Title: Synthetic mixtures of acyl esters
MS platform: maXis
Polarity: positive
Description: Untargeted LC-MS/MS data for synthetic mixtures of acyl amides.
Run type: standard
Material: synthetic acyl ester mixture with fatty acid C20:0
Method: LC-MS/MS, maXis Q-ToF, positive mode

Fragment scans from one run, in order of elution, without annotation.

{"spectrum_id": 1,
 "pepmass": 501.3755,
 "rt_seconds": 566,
 "data": [[501.3759, 100], [499.3630, 4], [279.1582, 4], [237.1136, 3]]}

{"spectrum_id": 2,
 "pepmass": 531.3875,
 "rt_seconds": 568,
 "data": [[531.3872, 100], [529.3746, 4], [197.0794, 3], [255.1203, 3], [349.1952, 2], [209.0796, 2], [235.0941, 2], [529.3007, 2]]}

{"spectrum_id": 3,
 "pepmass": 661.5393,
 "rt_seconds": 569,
 "data": [[661.5410, 100], [349.2360, 20], [349.1953, 5], [350.2394, 4], [659.5658, 3], [658.5833, 3], [659.4719, 3]]}

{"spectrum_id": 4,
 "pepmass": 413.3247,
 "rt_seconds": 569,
 "data": [[413.3257, 100], [223.0943, 5]]}

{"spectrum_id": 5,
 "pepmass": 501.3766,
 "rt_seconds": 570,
 "data": [[501.3756, 100], [197.0790, 6], [181.0850, 4]]}

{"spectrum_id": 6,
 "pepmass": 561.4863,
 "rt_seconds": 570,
 "data": [[561.4885, 100], [559.3884, 48], [310.3130, 36], [282.2782, 33], [559.4332, 30], [191.0682, 24], [181.0824, 21]]}

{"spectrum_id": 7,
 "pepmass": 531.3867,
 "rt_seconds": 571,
 "data": [[531.3875, 100], [529.3699, 3], [209.0806, 3]]}

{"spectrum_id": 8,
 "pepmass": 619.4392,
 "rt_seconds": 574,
 "data": [[619.4396, 100], [617.5629, 5], [539.9980, 5], [616.5564, 4], [617.4055, 4], [558.0174, 2], [295.1534, 2]]}

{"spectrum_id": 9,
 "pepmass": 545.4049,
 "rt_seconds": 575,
 "data": [[545.4028, 100], [543.3927, 5]]}

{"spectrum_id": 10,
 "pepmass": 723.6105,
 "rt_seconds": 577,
 "data": [[723.6124, 100], [721.5114, 14], [721.5972, 5], [279.1527, 2], [179.0642, 2], [337.1323, 2], [237.1126, 2], [381.1877, 2]]}

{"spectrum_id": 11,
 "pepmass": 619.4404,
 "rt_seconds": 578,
 "data": [[619.4397, 100], [338.3409, 11], [540.0051, 5], [617.3558, 3], [329.1576, 3], [263.1222, 3], [617.4277, 3], [197.0811, 3], [415.9637, 3], [477.9872, 2]]}

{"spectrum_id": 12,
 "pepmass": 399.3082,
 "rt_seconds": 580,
 "data": [[399.3092, 100], [197.0790, 7], [209.0801, 7], [181.0838, 4], [237.1070, 3]]}

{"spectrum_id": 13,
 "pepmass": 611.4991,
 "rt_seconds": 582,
 "data": [[357.2739, 100], [358.2775, 20], [611.4999, 18], [299.1973, 8], [609.3657, 6], [181.0842, 4], [359.2907, 3], [295.1540, 3], [237.1087, 3], [209.0776, 2]]}

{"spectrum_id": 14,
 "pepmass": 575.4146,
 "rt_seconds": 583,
 "data": [[575.4130, 100], [575.3215, 4], [574.4058, 3], [575.2637, 3]]}

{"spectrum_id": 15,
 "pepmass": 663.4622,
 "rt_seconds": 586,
 "data": [[663.4685, 100], [161.8626, 8], [661.5427, 7], [183.0607, 5], [366.3730, 5]]}

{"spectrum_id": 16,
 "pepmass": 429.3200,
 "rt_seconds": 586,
 "data": [[429.3191, 100], [427.3059, 4]]}

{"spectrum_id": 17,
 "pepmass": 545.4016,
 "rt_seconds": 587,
 "data": [[545.4037, 100], [543.3423, 5], [209.0780, 5]]}

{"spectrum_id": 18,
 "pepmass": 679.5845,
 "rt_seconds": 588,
 "data": [[679.5845, 100], [677.4827, 9], [676.5562, 8], [677.5691, 3], [357.2714, 2], [364.2560, 2], [611.5002, 1], [677.4004, 1], [307.1531, 1], [223.0928, 1], [309.1194, 1], [612.4991, 1]]}

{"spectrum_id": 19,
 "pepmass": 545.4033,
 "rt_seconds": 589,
 "data": [[545.4023, 100], [543.4171, 5], [543.3844, 4], [543.3293, 3]]}

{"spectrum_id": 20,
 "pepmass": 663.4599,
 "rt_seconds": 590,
 "data": [[663.4674, 100], [661.4418, 10], [181.0851, 8], [661.3482, 8], [661.5248, 6], [660.5592, 5], [277.1420, 5]]}

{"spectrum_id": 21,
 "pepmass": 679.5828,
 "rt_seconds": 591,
 "data": [[679.5841, 100], [677.4799, 28], [676.5565, 25], [677.5596, 11], [293.1357, 4], [364.2553, 3], [677.3691, 3], [381.1836, 2], [237.1102, 2], [323.1416, 2]]}

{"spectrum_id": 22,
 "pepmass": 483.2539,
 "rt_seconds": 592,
 "data": [[195.0967, 100], [237.1086, 91], [179.0677, 60], [181.0803, 57], [251.0900, 51], [251.1218, 49], [253.1010, 49]]}

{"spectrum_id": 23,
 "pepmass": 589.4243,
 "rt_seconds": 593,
 "data": [[589.4274, 100], [209.0773, 4], [221.1180, 4], [197.0816, 4], [223.0949, 4]]}

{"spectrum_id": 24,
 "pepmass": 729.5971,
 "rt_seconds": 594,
 "data": [[729.5987, 100], [417.2966, 29], [615.5277, 14], [164.0782, 8], [267.1196, 7], [303.2260, 7], [419.2979, 6], [727.3884, 6], [255.1238, 6], [253.1044, 6], [295.1456, 5], [385.1847, 5]]}

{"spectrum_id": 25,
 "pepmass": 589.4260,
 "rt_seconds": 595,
 "data": [[589.4246, 100], [587.4160, 8], [181.0831, 5], [329.1511, 5], [253.1425, 4], [179.1030, 4], [587.3052, 4]]}

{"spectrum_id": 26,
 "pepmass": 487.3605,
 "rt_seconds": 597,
 "data": [[487.3600, 100]]}

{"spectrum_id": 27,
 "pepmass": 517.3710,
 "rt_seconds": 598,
 "data": [[517.3699, 100], [515.3547, 5], [197.0796, 4], [235.1261, 4], [251.1267, 3], [253.0976, 3], [223.0938, 3], [515.4396, 3]]}

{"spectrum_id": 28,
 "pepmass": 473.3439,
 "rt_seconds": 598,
 "data": [[473.3440, 100], [471.3151, 4]]}

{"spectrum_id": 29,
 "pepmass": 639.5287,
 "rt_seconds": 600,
 "data": [[327.2261, 100], [639.5303, 73], [357.2742, 59], [328.2320, 21], [636.5638, 20], [637.5656, 10], [358.2730, 10], [195.0986, 8], [181.0828, 6], [295.1509, 4], [293.1730, 4]]}

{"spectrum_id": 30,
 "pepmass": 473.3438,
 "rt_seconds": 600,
 "data": [[473.3438, 100], [471.3327, 7]]}

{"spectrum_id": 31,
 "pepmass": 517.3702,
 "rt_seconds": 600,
 "data": [[517.3712, 100], [515.3525, 11], [515.4335, 4]]}

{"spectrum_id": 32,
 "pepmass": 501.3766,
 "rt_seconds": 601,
 "data": [[501.3762, 100], [291.2353, 3]]}

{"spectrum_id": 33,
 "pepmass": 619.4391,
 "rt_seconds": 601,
 "data": [[619.4397, 100], [617.5446, 24], [540.0066, 6], [617.4800, 4], [617.4224, 4], [475.9899, 4]]}

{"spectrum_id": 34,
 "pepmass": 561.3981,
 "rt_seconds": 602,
 "data": [[561.3947, 100], [559.3936, 6], [559.4293, 6], [559.3250, 4], [223.0910, 3]]}

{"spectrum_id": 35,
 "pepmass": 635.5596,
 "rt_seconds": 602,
 "data": [[635.5590, 100], [633.4601, 19], [327.2270, 14], [357.2753, 13], [633.3521, 2], [295.1501, 2], [329.1598, 1], [163.0734, 1], [335.2132, 1]]}

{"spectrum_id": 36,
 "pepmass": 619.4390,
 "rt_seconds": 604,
 "data": [[619.4385, 100], [617.5474, 22], [540.0060, 5], [329.1593, 3], [305.2506, 3], [155.1052, 3], [179.1803, 3], [197.0758, 3], [245.2275, 3], [558.0135, 3], [477.9877, 2], [617.3112, 2]]}

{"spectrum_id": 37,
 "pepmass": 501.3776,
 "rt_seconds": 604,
 "data": [[501.3754, 100], [181.0836, 6], [179.0683, 4], [197.0825, 4], [165.0891, 3], [499.2693, 3]]}

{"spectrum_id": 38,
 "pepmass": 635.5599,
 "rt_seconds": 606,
 "data": [[635.5596, 100], [633.4570, 38], [327.2288, 20], [357.2760, 13], [633.3499, 4], [329.1528, 3], [235.1310, 3], [251.1201, 2], [237.1089, 2], [355.2810, 2], [265.1015, 2], [358.2839, 2], [327.1910, 2], [328.2274, 2]]}

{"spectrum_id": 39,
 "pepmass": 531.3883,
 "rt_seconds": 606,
 "data": [[531.3880, 100], [223.0961, 2], [529.3776, 2], [197.0731, 2], [255.1177, 2], [529.3523, 2]]}

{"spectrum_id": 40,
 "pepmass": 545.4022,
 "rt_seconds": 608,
 "data": [[545.4024, 100], [543.3898, 4], [197.0785, 4], [291.1553, 3]]}

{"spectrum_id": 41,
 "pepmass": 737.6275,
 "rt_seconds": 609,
 "data": [[737.6273, 100], [323.1447, 4], [209.0787, 4], [735.4896, 4], [211.0924, 4], [237.1109, 3], [735.4289, 3]]}

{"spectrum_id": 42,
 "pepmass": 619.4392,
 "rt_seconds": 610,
 "data": [[619.4377, 100], [328.3196, 25], [310.3073, 14], [617.4038, 6], [540.0055, 4], [311.1501, 4], [617.3382, 4], [311.3051, 3], [617.4968, 3], [616.5629, 3], [181.0851, 3], [617.5533, 3], [393.9670, 3], [221.0775, 2]]}

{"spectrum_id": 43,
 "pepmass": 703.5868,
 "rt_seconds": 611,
 "data": [[703.5881, 100], [391.2842, 9], [533.4559, 5], [491.4083, 5], [392.2841, 4], [505.4271, 4], [255.1218, 3], [519.4359, 3], [547.4688, 3], [492.4166, 2], [311.1467, 1], [534.4624, 1], [237.1140, 1], [197.0806, 1]]}

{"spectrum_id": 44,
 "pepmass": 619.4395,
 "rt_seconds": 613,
 "data": [[619.4409, 100], [328.3221, 23], [310.3137, 10], [616.5637, 7], [540.0045, 4], [617.5771, 4], [616.4703, 4], [237.1111, 3], [312.1565, 3], [393.9757, 3], [617.3261, 3], [617.4301, 3], [329.1631, 3], [560.2832, 3]]}

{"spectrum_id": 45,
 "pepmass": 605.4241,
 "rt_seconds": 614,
 "data": [[605.4238, 100], [602.5470, 15], [603.4041, 14], [603.5543, 11], [279.1256, 5], [281.1383, 5], [307.1933, 5], [313.1503, 5]]}

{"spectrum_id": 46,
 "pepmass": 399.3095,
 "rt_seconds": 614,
 "data": [[399.3075, 100], [209.0792, 7]]}

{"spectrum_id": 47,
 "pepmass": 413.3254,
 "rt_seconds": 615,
 "data": [[413.3249, 100], [181.0827, 5]]}

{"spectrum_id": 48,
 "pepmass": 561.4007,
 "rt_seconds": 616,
 "data": [[561.3975, 100], [559.3830, 10]]}

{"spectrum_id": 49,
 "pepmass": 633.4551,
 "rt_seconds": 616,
 "data": [[633.4572, 100], [352.3552, 9], [195.0952, 5], [265.2583, 5], [195.1802, 5]]}

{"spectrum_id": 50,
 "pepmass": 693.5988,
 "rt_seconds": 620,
 "data": [[693.6004, 100], [690.5745, 4], [691.5733, 2], [377.2754, 2]]}

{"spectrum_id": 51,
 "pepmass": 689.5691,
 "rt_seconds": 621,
 "data": [[689.5719, 100], [377.2651, 25], [339.3307, 11]]}

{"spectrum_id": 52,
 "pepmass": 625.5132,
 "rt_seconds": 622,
 "data": [[357.2745, 100], [625.5157, 33], [622.0298, 32], [358.2776, 23], [347.2917, 16], [313.2119, 12], [323.1436, 9], [623.3801, 8], [623.0271, 7], [195.0968, 7], [221.1109, 6]]}

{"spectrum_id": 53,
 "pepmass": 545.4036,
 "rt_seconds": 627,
 "data": [[545.4045, 100], [543.3053, 4], [209.1154, 3], [177.0881, 3]]}

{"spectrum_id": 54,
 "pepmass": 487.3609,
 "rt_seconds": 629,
 "data": [[487.3604, 100], [485.3467, 4], [181.0837, 3], [237.1071, 2], [239.0886, 2]]}

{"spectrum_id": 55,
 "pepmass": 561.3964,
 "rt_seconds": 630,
 "data": [[561.3979, 100], [195.1019, 9], [559.3716, 8], [559.4106, 7], [559.3162, 6]]}

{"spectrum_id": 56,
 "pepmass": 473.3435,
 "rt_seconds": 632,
 "data": [[473.3476, 100], [471.3264, 8]]}

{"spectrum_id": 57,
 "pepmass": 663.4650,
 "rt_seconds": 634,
 "data": [[663.4672, 100], [661.4487, 5], [660.6106, 4], [165.0541, 4]]}

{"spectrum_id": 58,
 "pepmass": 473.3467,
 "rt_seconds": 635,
 "data": [[473.3462, 100], [471.3299, 12], [209.0794, 8]]}

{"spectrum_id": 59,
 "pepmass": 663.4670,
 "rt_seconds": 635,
 "data": [[663.4693, 100], [661.3966, 8], [661.4452, 6], [191.0706, 5], [365.1935, 5], [661.5018, 5], [661.3461, 5]]}

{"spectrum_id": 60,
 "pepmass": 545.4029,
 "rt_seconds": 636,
 "data": [[545.4041, 100], [543.3932, 5], [543.3271, 3], [179.0649, 3], [195.0979, 3]]}

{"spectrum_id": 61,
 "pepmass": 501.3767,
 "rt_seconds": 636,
 "data": [[501.3768, 100], [255.1209, 5], [237.1066, 5], [181.0827, 5], [183.0632, 4], [253.1029, 3]]}

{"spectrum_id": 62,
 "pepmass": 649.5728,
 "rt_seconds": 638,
 "data": [[649.5739, 100], [647.4396, 3], [197.0758, 3], [647.4016, 3], [647.3217, 2]]}

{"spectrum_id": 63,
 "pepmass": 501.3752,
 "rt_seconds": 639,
 "data": [[501.3766, 100], [265.0972, 4], [195.0966, 3], [181.0840, 3], [179.0665, 3]]}

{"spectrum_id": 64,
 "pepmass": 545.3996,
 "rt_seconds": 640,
 "data": [[545.3985, 100], [181.0843, 5], [237.1150, 3], [197.0773, 3], [195.0949, 3]]}

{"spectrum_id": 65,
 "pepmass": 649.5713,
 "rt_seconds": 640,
 "data": [[649.5717, 100], [363.1681, 2], [250.1098, 2], [371.2800, 2], [647.4229, 2], [323.1497, 1], [221.1154, 1], [307.1560, 1], [351.1820, 1], [193.0903, 1]]}

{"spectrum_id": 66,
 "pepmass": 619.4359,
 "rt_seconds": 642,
 "data": [[619.4393, 100], [616.5617, 17], [540.0000, 8], [617.5661, 6], [304.2601, 5], [617.4323, 4], [311.1579, 4]]}

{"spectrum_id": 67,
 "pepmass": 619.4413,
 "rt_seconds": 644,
 "data": [[619.4393, 100], [616.5618, 18], [617.5649, 10], [304.2629, 6], [617.4476, 4], [617.3350, 3], [539.9988, 3], [305.2656, 3], [477.9802, 3], [558.0131, 3]]}

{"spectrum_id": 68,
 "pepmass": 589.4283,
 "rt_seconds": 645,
 "data": [[589.4290, 100], [587.4412, 5], [587.3972, 4]]}

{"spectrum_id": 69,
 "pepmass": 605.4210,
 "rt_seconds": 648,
 "data": [[605.4258, 100], [245.2249, 14], [263.2356, 10], [149.1295, 8], [603.4188, 8], [195.0626, 6], [296.2930, 6], [163.1455, 5], [603.3219, 5], [161.1323, 5], [181.1618, 5]]}

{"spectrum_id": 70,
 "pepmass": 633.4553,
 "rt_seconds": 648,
 "data": [[633.4548, 100], [342.3380, 25], [324.3273, 20], [630.5617, 12], [631.4327, 8], [197.0742, 5], [329.1569, 5]]}

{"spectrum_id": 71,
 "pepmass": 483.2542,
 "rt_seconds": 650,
 "data": [[251.1265, 100], [483.2521, 97], [223.0943, 81], [183.0610, 74], [255.1184, 69], [181.0792, 66], [179.0674, 64], [193.0807, 57], [237.1094, 56], [221.1146, 55], [353.2009, 52], [481.2631, 51], [161.0926, 49], [235.1313, 48]]}

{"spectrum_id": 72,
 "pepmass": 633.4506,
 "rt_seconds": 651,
 "data": [[633.4518, 100], [342.3371, 27], [324.3272, 14], [329.1581, 7], [181.0853, 5], [363.1593, 5], [630.5914, 5], [631.4285, 4], [209.0731, 4], [325.3338, 4]]}

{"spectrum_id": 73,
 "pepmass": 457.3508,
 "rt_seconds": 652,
 "data": [[457.3499, 100], [165.0546, 4], [193.0797, 4]]}

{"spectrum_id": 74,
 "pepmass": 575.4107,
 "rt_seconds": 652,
 "data": [[575.4149, 100], [573.4238, 4], [197.0779, 4], [181.0847, 3], [237.1070, 2], [255.1198, 2], [572.5129, 2], [217.1057, 2]]}

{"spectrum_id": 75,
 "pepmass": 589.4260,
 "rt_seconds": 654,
 "data": [[589.4302, 100], [587.4152, 7], [329.1572, 5], [587.3265, 4], [291.1161, 4], [223.0958, 4], [587.5028, 3]]}

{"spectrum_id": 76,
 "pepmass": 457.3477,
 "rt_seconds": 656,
 "data": [[457.3498, 100], [253.1382, 5], [209.0806, 3]]}

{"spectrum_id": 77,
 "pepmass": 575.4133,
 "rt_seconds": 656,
 "data": [[575.4129, 100], [573.4000, 4], [255.1159, 3], [573.4410, 3], [181.0814, 2], [197.0785, 2], [572.5239, 2], [313.1572, 2], [177.0849, 2], [327.1444, 2], [251.1294, 2]]}

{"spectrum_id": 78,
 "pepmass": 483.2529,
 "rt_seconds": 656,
 "data": [[237.1096, 100], [481.2447, 76], [235.1323, 71], [181.0772, 65], [195.0974, 54], [221.1104, 45], [183.0597, 44], [223.0914, 41], [177.0856, 40], [153.0518, 38], [205.1223, 37]]}

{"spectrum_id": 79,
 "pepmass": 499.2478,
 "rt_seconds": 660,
 "data": [[181.0831, 100], [237.1109, 73], [209.0765, 64], [497.2417, 63], [179.0684, 58], [255.1168, 53], [211.0948, 48], [295.1470, 47], [223.0962, 42], [197.0776, 38], [251.1228, 35], [325.1640, 35], [183.0576, 32], [497.2862, 32]]}
